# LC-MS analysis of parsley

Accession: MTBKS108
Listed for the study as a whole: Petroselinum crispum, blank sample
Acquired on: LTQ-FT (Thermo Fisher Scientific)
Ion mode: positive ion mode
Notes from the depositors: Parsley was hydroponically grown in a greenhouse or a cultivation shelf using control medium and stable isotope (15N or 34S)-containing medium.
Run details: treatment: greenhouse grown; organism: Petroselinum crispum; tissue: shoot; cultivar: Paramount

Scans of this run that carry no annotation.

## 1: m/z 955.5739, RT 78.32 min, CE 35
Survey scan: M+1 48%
Mass = 337.3002; 478.1118; 593.0306; 683.4031; 775.3723; 792.3629; 793.2913; 803.2929; 894.2749; 935.2267; 937.4005; 939.2778
RA = 52; 100; 7; 6; 6; 4; 36; 3; 6; 4; 7; 7

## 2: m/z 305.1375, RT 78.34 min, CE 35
Mass = 199.0933; 203.0722; 227.1354; 237.0944; 241.1068; 255.1063; 259.1522; 269.0875; 273.1090; 287.1805
RA = 11; 36; 9; 18; 6; 8; 4; 21; 100; 8

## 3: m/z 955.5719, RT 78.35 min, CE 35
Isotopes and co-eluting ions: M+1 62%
Mass = 337.3905; 478.1313; 523.4454; 537.9612; 716.0416; 737.7702; 747.2518; 793.3774; 796.9979; 835.6572; 853.8311; 895.1827; 898.9710; 911.5459; 937.4861
RA = 73; 100; 12; 4; 6; 6; 5; 19; 10; 4; 7; 8; 5; 7; 32

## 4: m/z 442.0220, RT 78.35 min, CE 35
Mass = 188.0402; 253.2755; 254.8839; 264.8647; 280.3072; 283.2394; 296.1918; 300.0921; 301.2296; 313.3702; 315.0831; 320.2122; 323.3327; 325.1377; 327.8061; 347.9229; 360.4131; 364.1888; 369.2150; 379.3113; 383.2866; 385.7036; 397.2850; 405.2296; 405.8844; 422.2066; 423.2882; 424.3185
RA = 8; 27; 14; 8; 7; 11; 9; 47; 8; 8; 7; 17; 13; 7; 7; 7; 11; 8; 8; 22; 14; 15; 13; 12; 15; 11; 100; 32

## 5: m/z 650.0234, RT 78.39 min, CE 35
Mass = 186.8958; 221.1099; 269.2062; 271.0912; 272.2032; 276.1762; 331.3220; 441.0438; 446.4072; 454.9642; 457.2291; 459.5333; 461.2298; 475.0233; 475.9157; 483.5256; 487.5898; 491.2333; 519.3302; 537.2258; 561.1616; 567.3443; 589.4472; 590.9716; 592.5452; 603.6477; 631.3133; 632.4626
RA = 12; 9; 14; 72; 28; 9; 7; 8; 7; 7; 11; 8; 9; 19; 13; 10; 10; 9; 7; 8; 8; 23; 16; 17; 8; 12; 100; 42

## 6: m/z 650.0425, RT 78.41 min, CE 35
Mass = 248.8967; 271.1718; 271.9738; 301.3211; 311.1908; 345.2514; 375.3711; 380.0688; 389.4653; 395.2455; 403.2662; 475.2150; 487.3776; 491.0490; 501.2608; 515.7038; 516.5126; 529.3171; 534.2630; 535.5879; 537.3508; 589.2302; 591.3557; 596.5552; 613.1423; 615.9263; 631.5019; 632.6501
RA = 14; 64; 37; 16; 11; 10; 11; 32; 17; 13; 13; 13; 18; 15; 17; 10; 23; 17; 16; 11; 13; 22; 36; 12; 21; 12; 100; 42

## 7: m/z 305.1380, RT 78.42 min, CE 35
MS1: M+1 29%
Mass = 199.1236; 203.0960; 212.9671; 227.1396; 237.0994; 241.0735; 245.1686; 255.1562; 259.2562; 269.0250; 273.1761; 287.1851
RA = 10; 39; 3; 11; 16; 6; 4; 8; 4; 19; 100; 8

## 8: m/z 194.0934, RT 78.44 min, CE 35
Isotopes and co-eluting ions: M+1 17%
Mass = 102.9585; 116.9610; 130.9352; 132.0121; 133.0089; 133.9687; 135.0435; 137.9781; 145.0202; 147.0560; 147.9881; 152.0907; 161.1929; 162.0109; 163.0235; 164.0390; 165.0436; 165.9584; 176.0629; 178.0852; 179.1465; 179.9928
RA = 4; 8; 8; 11; 14; 39; 13; 7; 15; 8; 29; 4; 5; 28; 35; 91; 16; 61; 4; 9; 12; 100

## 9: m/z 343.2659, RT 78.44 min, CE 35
Mass = 307.2837; 314.3453; 325.2341
RA = 4; 6; 100

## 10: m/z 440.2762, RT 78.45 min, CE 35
Mass = 299.2117; 379.1471; 380.4305; 422.1283; 430.6740
RA = 59; 5; 4; 100; 5

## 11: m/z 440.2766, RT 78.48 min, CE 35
Mass = 299.2700; 379.0925; 380.2796; 394.2677; 422.1676
RA = 76; 6; 3; 6; 100

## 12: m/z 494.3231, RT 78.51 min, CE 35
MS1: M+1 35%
Mass = 184.0205; 476.4466
RA = 32; 100

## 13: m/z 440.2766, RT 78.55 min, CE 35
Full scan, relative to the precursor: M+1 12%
Mass = 299.3450; 422.2570
RA = 70; 100

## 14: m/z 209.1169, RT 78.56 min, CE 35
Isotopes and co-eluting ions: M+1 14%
Mass = 167.9978; 177.0359; 181.0123; 194.0325
RA = 41; 7; 13; 100

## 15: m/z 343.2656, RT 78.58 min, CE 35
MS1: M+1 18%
Mass = 244.2234; 245.1778; 307.2321; 314.3436; 325.2351
RA = 3; 3; 4; 4; 100

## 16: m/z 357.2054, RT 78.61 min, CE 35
Mass = 225.2260; 257.3140; 271.0917; 282.9783; 296.3521; 299.1902; 301.1448; 314.3830; 315.0482; 321.3892; 338.3547; 339.3248; 341.7641
RA = 3; 3; 7; 3; 10; 12; 3; 6; 5; 3; 91; 100; 3

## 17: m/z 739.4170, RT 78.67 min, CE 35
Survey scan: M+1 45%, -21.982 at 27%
Mass = 239.1723; 271.0937; 306.2913; 351.2049; 353.0232; 381.1935; 391.2532; 410.9370; 442.4701; 455.1985; 488.8080; 492.3505; 497.5284; 506.5034; 551.3019; 575.3400; 607.0655; 623.2713; 629.4136; 633.3229; 639.4069; 664.4635; 679.2831; 681.5538; 684.4772; 693.8973; 703.4097; 721.3152
RA = 9; 29; 19; 21; 20; 49; 13; 11; 18; 12; 16; 12; 14; 20; 15; 21; 37; 10; 10; 16; 29; 18; 11; 20; 18; 15; 12; 100

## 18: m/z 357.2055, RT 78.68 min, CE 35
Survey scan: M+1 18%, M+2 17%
Mass = 108.9864; 131.1539; 145.1103; 149.0652; 177.1054; 178.8462; 191.1516; 204.9911; 221.2521; 239.0710; 255.0848; 267.1404; 271.2477; 281.3134; 283.2385; 296.3432; 297.2260; 300.3156; 307.3431; 311.1326; 325.1826; 326.3331; 329.3360; 337.7208; 339.3413
RA = 5; 3; 5; 7; 4; 6; 5; 7; 9; 3; 4; 4; 5; 4; 4; 25; 11; 3; 3; 4; 13; 4; 5; 5; 100

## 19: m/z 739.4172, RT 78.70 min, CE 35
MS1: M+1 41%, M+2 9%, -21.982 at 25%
Mass = 275.1682; 332.9528; 353.2334; 381.3401; 401.0112; 412.9302; 433.1029; 437.2488; 439.4541; 459.3076; 481.3074; 492.4390; 520.5997; 521.2372; 539.4613; 564.4680; 576.5973; 577.3596; 585.2842; 586.0342; 609.3934; 637.2856; 665.2709; 683.3815; 695.3054; 700.6679; 721.5206; 730.1537
RA = 25; 62; 33; 73; 23; 48; 42; 29; 46; 26; 22; 25; 22; 26; 27; 42; 47; 44; 58; 36; 40; 35; 24; 35; 84; 29; 100; 32

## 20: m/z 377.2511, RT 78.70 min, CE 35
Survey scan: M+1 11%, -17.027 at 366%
Mass = 122.1571; 124.9182; 131.0010; 136.9133; 154.9539; 164.8752; 215.0324; 241.0588; 245.0696; 247.2902; 251.1547; 269.0760; 275.2009; 283.2117; 289.3094; 309.3391; 315.1671; 315.8604; 317.0268; 319.2506; 320.0654; 321.1976; 323.1708; 331.2168; 331.8745; 359.1448; 359.7860; 362.1036
RA = 5; 5; 6; 12; 12; 7; 12; 5; 6; 18; 6; 5; 11; 8; 21; 23; 31; 18; 5; 18; 6; 12; 11; 16; 9; 100; 9; 5

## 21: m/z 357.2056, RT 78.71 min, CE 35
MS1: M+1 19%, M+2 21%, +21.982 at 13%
Mass = 177.2029; 197.1006; 205.0441; 214.9759; 256.0892; 263.1641; 279.1409; 311.2952; 313.1339; 328.0973; 328.7614; 329.3815; 333.6854; 338.3994; 348.2865
RA = 3; 9; 5; 5; 6; 5; 3; 12; 10; 9; 4; 8; 6; 100; 5

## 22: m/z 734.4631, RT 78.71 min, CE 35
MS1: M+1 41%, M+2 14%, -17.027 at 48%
Mass = 207.2043; 225.8363; 232.8424; 241.9933; 303.0948; 336.9765; 376.0029; 377.1423; 403.9390; 409.2396; 418.0358; 424.4511; 430.2017; 454.2936; 474.1704; 496.1133; 519.0234; 539.3154; 558.2368; 629.3098; 652.8752; 672.5740; 680.6157; 688.2082; 691.9478; 716.8613; 722.1015; 724.9788
RA = 14; 24; 14; 26; 23; 30; 21; 15; 30; 14; 24; 16; 15; 38; 16; 14; 16; 26; 19; 17; 15; 15; 33; 30; 20; 100; 28; 26

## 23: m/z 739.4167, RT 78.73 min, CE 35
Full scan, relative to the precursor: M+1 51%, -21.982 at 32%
Mass = 241.1230; 249.0402; 325.3546; 336.7162; 367.1586; 380.2725; 381.2627; 407.3805; 428.9890; 478.9320; 491.2336; 502.4731; 537.0569; 574.2255; 577.6112; 606.9929; 609.2269; 621.6347; 650.0203; 661.4412; 665.3224; 679.3697; 694.1409; 695.6940; 703.4995; 709.3505; 720.2166; 721.3499
RA = 15; 24; 15; 19; 14; 25; 23; 16; 20; 18; 22; 29; 15; 17; 33; 52; 29; 23; 25; 19; 32; 24; 35; 18; 53; 14; 16; 100

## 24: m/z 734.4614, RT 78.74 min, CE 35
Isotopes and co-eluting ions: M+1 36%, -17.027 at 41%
Mass = 266.8178; 340.0526; 347.2710; 378.0985; 409.2360; 411.1050; 464.8271; 467.2321; 473.5737; 485.0461; 490.5347; 491.5680; 518.3725; 528.4001; 544.2438; 580.8255; 584.2440; 589.9828; 605.6292; 647.4584; 670.1848; 671.1591; 674.7319; 688.5800; 702.7126; 706.8057; 716.3004; 729.9099
RA = 20; 32; 14; 16; 16; 16; 29; 28; 22; 21; 33; 37; 16; 16; 18; 21; 15; 17; 19; 20; 24; 15; 17; 21; 26; 24; 100; 15

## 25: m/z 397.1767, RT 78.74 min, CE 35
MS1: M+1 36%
Mass = 193.1184; 257.1954; 267.0878; 309.3591; 351.0212; 377.6848; 378.4249; 379.3639
RA = 4; 9; 4; 5; 3; 6; 24; 100

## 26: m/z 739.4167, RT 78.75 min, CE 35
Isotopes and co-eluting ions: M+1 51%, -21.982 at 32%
Mass = 236.9771; 263.1559; 264.2178; 271.1360; 337.2535; 381.1630; 452.2801; 470.0921; 475.4608; 476.2567; 500.1540; 532.7842; 536.2401; 540.3349; 560.5746; 578.4710; 608.2075; 610.3033; 611.5798; 617.0976; 648.1894; 658.7001; 679.4073; 680.1453; 698.7868; 705.5876; 721.8104; 722.5362
RA = 23; 12; 12; 32; 18; 15; 20; 10; 21; 12; 26; 22; 17; 21; 16; 69; 39; 20; 13; 12; 32; 46; 34; 33; 17; 17; 100; 58

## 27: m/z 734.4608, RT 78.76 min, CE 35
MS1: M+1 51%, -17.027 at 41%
Mass = 286.9587; 314.2778; 333.4004; 355.2853; 373.9478; 384.9914; 415.7463; 425.5203; 442.1088; 454.3728; 458.4468; 464.0241; 482.4178; 491.0560; 521.4612; 522.1722; 553.3218; 555.3274; 562.3478; 622.1701; 659.2088; 673.6645; 674.4675; 675.5469; 698.6540; 702.3498; 706.3987; 716.1758
RA = 23; 28; 40; 32; 23; 36; 27; 21; 20; 27; 93; 22; 100; 74; 28; 27; 20; 30; 41; 21; 24; 36; 27; 33; 71; 44; 45; 55

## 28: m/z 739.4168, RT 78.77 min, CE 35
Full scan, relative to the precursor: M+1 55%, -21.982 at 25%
Mass = 235.0584; 271.2006; 346.2744; 363.2209; 365.4401; 381.2024; 382.3807; 395.3992; 543.4890; 544.1501; 560.1531; 578.3594; 590.2272; 594.7065; 607.6689; 608.3910; 611.7081; 620.9466; 622.2954; 637.1685; 652.3729; 681.6895; 694.3093; 703.7496; 716.6722; 721.6122; 722.3044; 722.9514
RA = 46; 47; 36; 31; 36; 40; 36; 28; 35; 22; 48; 100; 40; 31; 43; 42; 22; 35; 44; 34; 23; 26; 22; 24; 25; 27; 64; 25

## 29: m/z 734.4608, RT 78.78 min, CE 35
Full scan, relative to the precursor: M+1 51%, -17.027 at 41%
Mass = 270.9177; 312.3655; 314.8607; 330.1011; 344.3130; 366.2005; 389.4710; 419.3417; 443.3663; 449.3293; 481.3473; 489.5966; 511.4001; 519.6896; 521.4728; 543.6023; 559.6194; 578.4822; 589.4464; 592.2247; 601.3531; 649.1238; 677.3336; 686.4286; 690.9710; 712.5882; 717.4625; 720.3215
RA = 25; 27; 21; 34; 25; 33; 40; 26; 24; 24; 17; 18; 37; 40; 18; 30; 64; 26; 40; 24; 17; 38; 32; 20; 33; 22; 100; 59

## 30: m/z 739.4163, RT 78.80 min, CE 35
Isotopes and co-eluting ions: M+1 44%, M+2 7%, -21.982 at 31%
Mass = 263.8585; 293.0474; 325.2932; 334.0455; 361.3634; 374.1981; 381.2674; 389.2649; 392.2640; 476.0656; 486.9931; 502.0870; 504.2613; 512.9523; 521.8624; 574.5891; 578.2487; 580.1490; 604.4634; 643.9853; 651.6964; 664.2670; 665.5603; 677.7695; 680.8145; 685.2736; 705.3632; 722.3671
RA = 5; 10; 28; 19; 9; 9; 12; 11; 6; 19; 7; 12; 12; 6; 10; 8; 100; 8; 5; 16; 8; 10; 11; 8; 6; 27; 6; 25

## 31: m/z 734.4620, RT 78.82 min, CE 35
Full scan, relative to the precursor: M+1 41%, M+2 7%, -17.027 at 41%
Mass = 297.0432; 343.0285; 347.3793; 396.4361; 425.0193; 443.2051; 461.3519; 465.2009; 485.2338; 491.4226; 531.2031; 551.4090; 573.4343; 577.4971; 587.3469; 621.5400; 623.1830; 647.4845; 657.5648; 661.4849; 671.6975; 675.5078; 677.3882; 689.4214; 699.2265; 712.6379; 717.0524; 717.7538
RA = 39; 26; 24; 23; 20; 20; 19; 18; 90; 29; 21; 23; 43; 18; 46; 40; 64; 21; 20; 37; 58; 48; 83; 25; 65; 74; 99; 100

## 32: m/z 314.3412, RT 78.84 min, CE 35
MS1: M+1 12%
Mass = 296.3553
RA = 100

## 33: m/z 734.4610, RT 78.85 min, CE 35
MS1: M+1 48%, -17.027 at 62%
Mass = 271.0299; 315.1380; 352.1362; 377.4139; 443.4860; 447.8400; 465.0869; 471.3062; 489.4617; 491.3639; 492.3958; 518.9734; 524.3040; 547.5019; 559.2609; 562.9944; 575.2322; 605.5397; 619.4818; 644.1544; 655.4733; 669.1661; 676.0427; 677.5230; 691.5590; 701.6389; 716.9781; 717.6431
RA = 37; 43; 60; 29; 31; 28; 72; 39; 27; 58; 56; 36; 26; 59; 55; 29; 42; 39; 36; 32; 29; 55; 28; 32; 53; 48; 100; 98

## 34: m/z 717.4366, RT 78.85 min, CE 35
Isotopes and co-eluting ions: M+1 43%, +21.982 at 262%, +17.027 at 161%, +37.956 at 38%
Mass = 269.1513; 327.2971; 380.9671; 386.9086; 395.2701; 410.2103; 417.3567; 467.0215; 492.5576; 518.5305; 520.3927; 527.8563; 563.5930; 564.2554; 569.2010; 587.2451; 601.0295; 617.3305; 621.0100; 629.2793; 639.5412; 643.3514; 659.5285; 681.6555; 682.3311; 685.1573; 699.1148; 699.7353
RA = 16; 19; 19; 13; 18; 15; 15; 23; 33; 18; 83; 39; 24; 100; 22; 15; 31; 13; 19; 17; 30; 48; 12; 18; 39; 20; 86; 19

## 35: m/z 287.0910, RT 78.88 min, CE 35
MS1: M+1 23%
Mass = 202.1143; 202.9974
RA = 4; 100

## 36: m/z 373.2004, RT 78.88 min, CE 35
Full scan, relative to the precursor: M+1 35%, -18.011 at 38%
Mass = 121.1226; 203.1443; 208.8784; 231.2294; 233.2478; 240.9429; 244.1597; 245.2012; 249.0317; 256.2607; 271.0972; 275.1679; 279.2315; 295.1935; 303.7393; 309.6731; 311.0806; 313.1028; 316.0358; 316.9348; 327.1299; 328.9409; 337.1116; 340.8345; 344.9371; 355.3661; 357.0909; 363.8470
RA = 6; 21; 9; 19; 12; 18; 9; 6; 7; 7; 14; 13; 6; 10; 7; 23; 15; 28; 6; 14; 7; 16; 7; 13; 10; 100; 14; 18

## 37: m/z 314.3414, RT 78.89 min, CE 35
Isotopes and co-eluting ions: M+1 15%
Mass = 296.3601
RA = 100

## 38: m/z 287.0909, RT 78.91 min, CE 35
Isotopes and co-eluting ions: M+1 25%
Mass = 202.9576
RA = 100

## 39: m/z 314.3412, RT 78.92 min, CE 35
Mass = 286.3289; 296.3409
RA = 4; 100

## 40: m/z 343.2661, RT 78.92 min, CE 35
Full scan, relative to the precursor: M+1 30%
Mass = 148.9819; 149.9971; 244.0380; 245.1277; 307.2578; 314.3544; 325.1693
RA = 6; 6; 4; 7; 3; 6; 100

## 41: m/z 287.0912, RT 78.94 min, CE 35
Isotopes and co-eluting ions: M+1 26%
Mass = 200.9859; 202.1402; 203.0252
RA = 3; 5; 100

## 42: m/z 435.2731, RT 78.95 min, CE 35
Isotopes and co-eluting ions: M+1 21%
Mass = 147.0420; 165.0697; 193.0637; 217.2074; 235.2228; 253.0440; 271.0264; 336.9823; 399.4538; 416.4037; 417.0888
RA = 8; 6; 3; 11; 25; 52; 100; 4; 8; 9; 76

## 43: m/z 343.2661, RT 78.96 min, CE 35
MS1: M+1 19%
Mass = 149.0426; 150.1725; 151.1431; 244.1667; 245.2126; 325.2623
RA = 3; 5; 3; 4; 4; 100

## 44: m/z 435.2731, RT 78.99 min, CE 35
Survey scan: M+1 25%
Mass = 147.1125; 165.0623; 217.1647; 235.0639; 253.1376; 271.1713; 377.2688; 389.2327; 399.0790; 417.0054
RA = 9; 5; 6; 21; 48; 100; 5; 3; 4; 73

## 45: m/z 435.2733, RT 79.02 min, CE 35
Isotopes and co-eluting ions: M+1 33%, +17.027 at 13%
Mass = 147.0747; 164.8803; 217.1502; 235.0793; 253.1311; 271.0489; 361.0862; 389.2223; 416.4304; 417.1445
RA = 8; 3; 11; 18; 45; 100; 3; 3; 8; 62

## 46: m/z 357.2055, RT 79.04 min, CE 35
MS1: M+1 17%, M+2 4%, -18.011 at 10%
Mass = 165.0439; 167.0299; 217.2658; 231.0873; 241.2104; 297.3039; 327.2178; 328.3361; 338.3041; 339.2851
RA = 14; 3; 10; 3; 3; 3; 5; 5; 64; 100

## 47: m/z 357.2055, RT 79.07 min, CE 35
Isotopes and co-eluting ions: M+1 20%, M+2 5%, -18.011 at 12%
Mass = 137.0437; 165.1232; 190.7964; 243.1564; 245.1283; 257.2054; 269.0844; 283.1523; 296.1779; 311.0638; 315.3338; 321.1434; 325.3839; 329.3638; 339.2622; 348.8542
RA = 4; 12; 5; 3; 3; 6; 6; 5; 4; 3; 5; 4; 4; 3; 100; 3

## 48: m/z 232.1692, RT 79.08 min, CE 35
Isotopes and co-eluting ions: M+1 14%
Mass = 105.0117; 110.9699; 121.9688
RA = 12; 100; 30

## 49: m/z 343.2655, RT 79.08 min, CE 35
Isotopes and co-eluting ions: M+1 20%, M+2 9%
Mass = 307.2787; 314.3336; 325.1880
RA = 5; 4; 100

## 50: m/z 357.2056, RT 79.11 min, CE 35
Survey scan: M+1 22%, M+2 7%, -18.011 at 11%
Mass = 161.0429; 165.1145; 176.9965; 203.2118; 245.2933; 257.1898; 263.3017; 282.2233; 283.1061; 298.8925; 312.2260; 321.2555; 326.0013; 327.2793; 339.2993
RA = 3; 17; 6; 4; 4; 4; 6; 7; 15; 3; 10; 8; 3; 3; 100

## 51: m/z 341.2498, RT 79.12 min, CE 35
Mass = 149.0529; 177.1281; 191.1117; 217.1869; 233.0671; 243.1866; 267.0833; 281.2209; 285.1205; 323.2062
RA = 46; 11; 17; 8; 3; 48; 5; 4; 6; 100
